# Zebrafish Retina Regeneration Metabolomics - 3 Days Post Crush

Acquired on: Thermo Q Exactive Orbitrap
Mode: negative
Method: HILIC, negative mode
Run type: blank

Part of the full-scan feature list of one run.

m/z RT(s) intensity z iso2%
481.984 546 2.4e4 - -
314.932 547 7.2e4 - -
194.910 547 4.9e4 - -
155.004 547 3.1e4 - -
197.903 547 2.7e4 - -
172.961 547 2.5e4 - -
104.024 548 2.2e5 - -
283.029 548 5.8e4 - -
159.893 548 5.1e4 - -
125.024 548 3.3e4 - -
174.934 548 2.1e4 - -
110.043 548 1.8e4 - -
254.949 549 6.3e4 - -
177.903 549 2.2e4 - -
209.030 550 3.0e4 - -
194.082 550 2.7e4 - -
151.051 550 2.1e4 - -
187.134 550 2.1e4 - -
99.925 551 1.2e5 - -
159.893 551 4.0e4 - -
161.045 551 2.3e4 - -
202.029 552 4.7e4 - -
136.891 552 3.4e4 - -
435.862 552 2.1e4 - -
139.003 554 2.4e4 - -
166.051 554 2.0e4 - -
294.180 555 2.7e4 - -
116.940 557 3.9e4 - -
183.102 557 2.4e4 - -
149.035 557 2.4e4 - -
116.021 558 2.7e4 - -
377.916 558 2.6e4 - -
162.086 558 2.4e4 - -
201.113 559 3.2e4 - -
271.999 560 2.4e4 - -
104.024 561 2.1e5 - -
548.861 561 2.2e4 - -
193.911 561 2.1e4 - -
459.046 561 2.0e4 - -
158.072 561 1.7e4 - -
205.160 562 3.6e4 - -
145.051 562 2.4e4 - -
159.893 563 4.6e4 - -
339.993 563 3.0e4 - -
144.074 563 2.3e4 - -
221.082 564 2.5e4 - -
94.029 564 2.3e4 - -
136.862 564 2.1e4 - -
168.990 565 6.8e4 - -
234.959 565 3.2e4 - -
289.909 565 2.2e4 - -
222.956 565 2.2e4 - -
211.170 565 2.1e4 - -
141.014 566 1.0e5 - -
131.036 566 2.9e4 - -
144.020 567 2.9e4 - -
224.024 567 2.1e4 - -
194.910 568 4.3e4 - -
333.859 568 2.7e4 - -
163.025 568 2.5e4 - -
404.106 568 2.4e4 - -
135.970 568 2.2e4 - -
295.921 568 2.0e4 - -
99.925 569 1.5e5 - -
147.946 569 2.8e4 - -
273.938 569 2.6e4 - -
153.030 569 2.2e4 - -
281.249 569 2.2e4 - -
268.943 569 1.9e4 - -
360.972 570 1.0e5 - -
159.893 570 4.7e4 - -
271.002 570 3.2e4 - -
134.046 570 2.2e4 - -
248.975 570 2.0e4 - -
254.962 571 1.0e5 - -
118.029 571 2.6e4 - -
162.086 571 2.4e4 - -
387.027 572 2.4e4 - -
452.906 572 2.3e4 - -
134.024 572 2.2e4 - -
474.970 572 2.2e4 - -
530.905 572 2.2e4 - -
90.027 573 3.1e4 - -
270.927 573 3.1e4 - -
222.015 574 3.2e4 - -
308.100 574 2.4e4 - -
168.030 574 2.3e4 - -
163.003 574 2.2e4 - -
115.020 574 2.0e4 - -
473.284 576 3.1e4 - -
116.071 576 2.5e4 - -
74.032 576 2.1e4 - -
377.916 577 2.5e4 - -
128.017 577 2.3e4 - -
330.948 577 2.2e4 - -
87.716 577 2.0e4 - -
242.967 579 8.1e4 - -
163.087 579 2.0e4 - -
127.996 579 2.0e4 - -
276.937 580 2.7e4 - -
155.046 580 2.5e4 - -
158.035 580 2.3e4 - -
156.056 581 3.8e4 - -
159.067 582 3.0e4 - -
80.916 582 2.6e4 - -
136.015 582 2.3e4 - -
99.925 583 1.6e5 - -
178.062 583 1.0e5 - -
159.893 583 4.3e4 - -
153.030 583 2.7e4 - -
271.999 583 2.3e4 - -
295.192 583 1.9e4 - -
152.043 583 1.7e4 - -
136.040 584 3.5e4 - -
146.045 584 3.2e4 - -
481.984 584 3.1e4 - -
251.149 584 2.2e4 - -
320.973 584 1.6e4 - -
204.904 585 2.5e4 - -
113.035 585 2.2e4 - -
240.970 586 1.5e5 - -
254.962 586 9.9e4 - -
490.875 586 2.3e4 - -
208.950 586 2.0e4 - -
136.107 587 2.3e5 - -
140.011 587 1.7e5 - -
235.969 587 3.5e4 - -
164.895 587 3.4e4 - -
110.043 587 2.3e4 - -
168.030 587 2.2e4 - -
164.046 588 2.4e4 - -
281.249 588 2.0e4 - -
111.044 588 1.6e4 - -
244.966 589 6.0e4 - -
211.170 589 3.1e4 - -
116.936 589 2.0e4 - -
204.929 589 2.0e4 - -
408.871 589 1.9e4 - -
271.999 589 1.9e4 - -
381.010 591 1.4e5 - -
511.934 591 1.0e5 - -
456.997 591 8.8e4 - -
447.887 591 3.3e4 - -
276.941 591 3.1e4 - -
216.013 591 2.6e4 - -
201.113 591 2.2e4 - -
392.966 592 1.8e5 - -
141.019 592 1.0e5 - -
352.930 592 8.2e4 - -
174.992 592 6.1e4 - -
510.936 592 4.5e4 - -
192.958 592 3.5e4 - -
284.991 592 3.5e4 - -
412.897 592 3.2e4 - -
412.951 592 3.1e4 - -
330.948 592 2.8e4 - -
219.978 592 2.7e4 - -
369.926 592 2.5e4 - -
225.062 592 2.1e4 - -
220.996 593 2.2e5 - -
393.964 593 2.1e5 1 -
85.003 593 7.9e4 - -
429.931 593 7.6e4 - -
394.962 593 6.9e4 - -
159.893 593 4.9e4 - -
474.969 593 4.4e4 - -
160.051 593 3.2e4 - -
434.933 593 2.8e4 - -
157.976 593 1.9e4 - -
106.040 594 1.1e5 - -
390.915 594 4.2e4 - -
274.919 594 3.9e4 - -
120.019 594 3.6e4 - -
158.935 594 3.1e4 - -
94.029 594 2.7e4 - -
110.035 594 2.4e4 - -
539.000 595 3.3e4 - -
428.933 595 2.8e4 - -
99.925 597 1.7e5 - -
147.029 597 3.8e4 - -
234.982 597 3.2e4 - -
115.029 597 1.9e4 - -
155.046 598 3.1e4 - -
194.901 598 3.0e4 - -
68.013 599 1.1e5 - -
132.056 599 4.6e4 - -
116.935 599 2.3e4 - -
470.884 600 2.5e4 - -
118.029 600 2.1e4 - -
168.030 602 3.0e4 - -
342.045 602 3.0e4 - -
294.914 602 2.6e4 - -
275.881 602 2.5e4 - -
260.976 602 2.4e4 - -
224.024 603 3.2e4 - -
187.134 604 1.9e4 - -
159.893 605 5.3e4 - -
303.962 605 3.7e4 - -
175.962 605 2.6e4 - -
193.911 605 2.5e4 - -
110.043 605 2.1e4 - -
212.929 605 1.9e4 - -
139.003 605 1.8e4 - -
104.024 606 2.2e5 - -
136.107 606 2.1e5 - -
99.925 607 1.7e5 - -
221.958 607 1.2e5 - -
194.910 607 4.8e4 - -
161.913 607 2.8e4 - -
90.027 607 2.5e4 - -
269.213 607 2.4e4 - -
158.072 607 2.3e4 - -
163.026 607 2.3e4 - -
166.993 607 2.1e4 - -
141.019 608 9.1e4 - -
229.930 608 5.7e4 - -
147.029 608 3.9e4 - -
295.192 608 2.2e4 - -
194.111 609 5.1e4 - -
133.040 609 4.8e4 - -
144.056 610 7.2e4 - -
92.024 610 3.9e4 - -
162.030 610 2.3e4 - -
412.935 610 2.2e4 - -
448.901 611 1.4e5 - -
447.904 611 1.2e5 - -
254.962 611 8.1e4 - -
105.045 611 4.3e4 - -
194.901 611 3.7e4 - -
157.061 611 3.7e4 - -
450.898 611 2.3e4 - -
116.941 612 3.5e4 - -
211.170 612 2.4e4 - -
234.970 613 3.9e4 - -
119.032 613 2.9e4 - -
315.849 613 2.4e4 - -
548.861 613 1.8e4 - -
211.931 613 1.8e4 - -
435.948 614 1.2e5 - -
176.960 614 2.7e4 - -
143.035 614 2.5e4 - -
302.964 614 2.3e4 - -
149.035 614 2.0e4 - -
449.899 615 5.6e4 - -
166.050 615 2.5e4 - -
211.919 616 7.4e4 - -
234.982 616 3.0e4 - -
273.938 616 2.9e4 - -
116.021 616 2.5e4 - -
447.887 616 1.9e4 - -
125.899 616 1.9e4 - -
448.826 617 3.0e4 - -
158.035 617 2.9e4 - -
251.149 617 2.4e4 - -
74.032 617 2.2e4 - -
371.869 617 2.1e4 - -
250.854 617 1.9e4 - -
177.968 618 8.4e4 - -
233.867 618 5.9e4 - -
247.171 618 2.9e4 - -
414.888 618 2.7e4 - -
218.964 618 2.5e4 - -
228.205 618 2.0e4 - -
99.925 619 1.8e5 - -
399.981 619 6.7e4 - -
318.981 619 5.1e4 - -
194.910 619 4.5e4 - -
272.945 619 3.3e4 - -
195.910 619 2.9e4 - -
256.962 619 2.7e4 - -
271.999 619 2.4e4 - -
138.030 619 1.9e4 - -
116.914 620 3.8e4 - -
234.865 620 3.0e4 - -
417.323 620 3.0e4 - -
320.973 620 2.8e4 - -
201.113 620 2.7e4 - -
87.714 620 2.3e4 - -
470.884 620 2.2e4 - -
141.019 621 9.9e4 - -
96.975 621 2.1e4 - -
108.027 621 2.0e4 - -
148.051 622 5.6e4 - -
147.029 622 3.4e4 - -
183.102 622 2.6e4 - -
113.035 622 2.4e4 - -
332.851 622 1.8e4 - -
192.078 622 1.8e4 - -
212.929 624 3.0e4 - -
369.926 624 2.8e4 - -
136.015 624 2.3e4 - -
390.915 624 2.2e4 - -
318.975 625 1.3e5 - -
237.972 625 1.0e5 - -
235.968 625 4.5e4 - -
234.970 625 4.2e4 - -
235.969 625 3.0e4 - -
151.061 625 2.3e4 - -
123.056 626 6.3e4 - -
159.893 626 4.8e4 - -
453.904 626 4.2e4 - -
238.976 626 3.9e4 - -
131.036 626 2.9e4 - -
239.973 626 2.6e4 - -
168.030 626 2.5e4 - -
225.062 626 2.3e4 - -
126.019 626 2.2e4 - -
370.903 627 8.9e4 - -
221.958 628 1.3e5 - -
446.906 628 5.7e4 - -
529.907 628 4.3e4 - -
222.956 628 3.3e4 - -
116.934 628 2.8e4 - -
134.024 628 2.4e4 - -
190.986 629 4.6e4 - -
480.986 629 3.5e4 - -
452.906 629 3.2e4 - -
166.993 629 2.1e4 - -
159.893 630 5.5e4 - -
69.008 630 4.7e4 - -
177.903 630 4.5e4 - -
221.082 630 2.7e4 - -
209.030 630 2.6e4 - -
155.946 630 1.8e4 - -
161.894 631 3.5e4 - -
342.045 631 2.6e4 - -
110.035 631 2.6e4 - -
127.996 631 2.5e4 - -
294.180 631 2.2e4 - -
99.925 632 1.7e5 - -
108.019 632 9.8e4 - -
191.092 632 3.7e4 - -
94.029 632 2.6e4 - -
155.046 632 2.2e4 - -
176.970 632 2.2e4 - -
269.213 632 2.0e4 - -
207.952 633 3.8e4 - -
269.249 633 2.6e4 - -
115.029 633 2.3e4 - -
78.918 633 2.1e4 - -
134.046 633 1.7e4 - -
136.862 633 1.7e4 - -
400.979 634 3.8e4 - -
197.903 634 3.4e4 - -
284.991 635 2.7e4 - -
164.046 635 2.4e4 - -
273.892 636 1.7e5 - -
74.032 636 2.4e4 - -
139.022 636 2.2e4 - -
270.943 636 2.2e4 - -
147.056 636 2.0e4 - -
139.003 636 2.0e4 - -
87.715 636 1.8e4 - -
201.957 637 1.6e5 - -
158.893 637 3.7e4 - -
157.051 637 3.5e4 - -
448.826 637 2.3e4 - -
481.984 638 4.4e4 - -
268.943 638 3.3e4 - -
217.009 638 2.8e4 - -
144.074 638 2.3e4 - -
268.902 638 2.0e4 - -
159.893 639 5.2e4 - -
317.983 639 2.9e4 - -
176.970 639 2.5e4 - -
118.040 640 1.8e5 - -
122.035 640 1.6e5 - -
237.975 640 1.4e5 - -
232.976 640 1.1e5 - -
142.040 640 4.3e4 - -
194.910 640 4.2e4 - -
147.029 640 3.6e4 - -
144.020 640 3.4e4 - -
162.067 640 3.1e4 - -
163.040 640 3.1e4 - -
125.024 640 3.0e4 - -
128.004 640 2.6e4 - -
151.051 640 2.5e4 - -
158.035 640 2.4e4 - -
168.030 640 2.2e4 - -
163.026 640 1.8e4 - -
87.716 640 1.8e4 - -
191.984 641 8.6e4 - -
139.051 641 4.2e4 - -
316.848 641 2.8e4 - -
256.847 641 2.5e4 - -
145.051 641 2.5e4 - -
96.975 641 2.0e4 - -
135.019 642 4.0e4 - -
209.030 642 2.4e4 - -
260.976 642 1.9e4 - -
134.035 643 8.0e4 - -
447.887 643 2.3e4 - -
251.149 643 2.2e4 - -
216.013 643 2.0e4 - -
121.943 643 1.9e4 - -
234.929 643 1.7e4 - -
94.004 644 7.2e4 - -
117.045 644 3.6e4 - -
234.971 644 3.4e4 - -
